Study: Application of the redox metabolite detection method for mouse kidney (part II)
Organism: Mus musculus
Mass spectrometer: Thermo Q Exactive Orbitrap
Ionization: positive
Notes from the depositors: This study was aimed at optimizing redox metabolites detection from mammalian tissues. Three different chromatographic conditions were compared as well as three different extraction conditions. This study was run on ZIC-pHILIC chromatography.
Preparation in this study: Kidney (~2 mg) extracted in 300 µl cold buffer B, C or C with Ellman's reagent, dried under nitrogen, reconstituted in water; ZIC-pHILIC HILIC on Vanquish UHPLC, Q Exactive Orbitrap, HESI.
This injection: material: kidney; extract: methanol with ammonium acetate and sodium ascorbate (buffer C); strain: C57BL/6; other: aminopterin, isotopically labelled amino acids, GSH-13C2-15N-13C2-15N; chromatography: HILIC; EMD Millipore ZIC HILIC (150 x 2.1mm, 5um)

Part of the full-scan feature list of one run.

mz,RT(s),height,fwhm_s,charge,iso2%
147.076,432,2.5e5,18,-,-
158.100,432,1.9e5,33,-,-
175.126,432,1.3e5,39,-,-
368.192,432,1.2e5,15,-,-
320.116,432,9.8e4,13,-,-
247.166,432,8.6e4,27,-,-
357.177,432,8.0e4,15,-,-
227.114,433,5.4e5,18,1,-
194.084,433,3.1e5,99,-,-
245.065,433,2.3e5,27,-,-
325.124,433,2.2e5,12,-,-
256.048,433,1.7e5,28,-,-
352.117,433,1.6e5,16,-,-
329.041,433,1.3e5,18,-,-
270.144,433,1.0e5,16,-,-
384.187,433,9.0e4,31,-,-
260.124,433,8.3e4,18,-,-
307.059,435,4.4e5,16,-,-
830.129,435,2.4e5,18,1,-
164.074,435,1.3e5,15,-,-
147.047,435,1.2e5,15,-,-
329.098,435,1.2e5,18,-,-
884.660,435,8.3e4,12,-,-
270.091,435,7.3e4,16,-,-
213.160,435,7.1e4,34,-,-
380.156,435,7.0e4,13,-,-
133.061,436,9.6e5,6,-,-
348.070,436,9.6e5,16,1,-
808.147,436,9.5e5,16,1,8
439.101,436,8.9e5,16,1,-
276.195,436,8.8e5,151,-,-
308.134,436,3.8e5,25,1,-
266.113,436,3.3e5,16,-,-
205.101,436,2.8e5,18,-,-
87.351,436,2.2e5,15,-,-
87.349,436,1.5e5,16,-,-
116.064,436,1.4e5,18,-,-
113.107,436,1.3e5,28,-,-
280.121,436,1.1e5,18,-,-
262.103,436,1.1e5,13,-,-
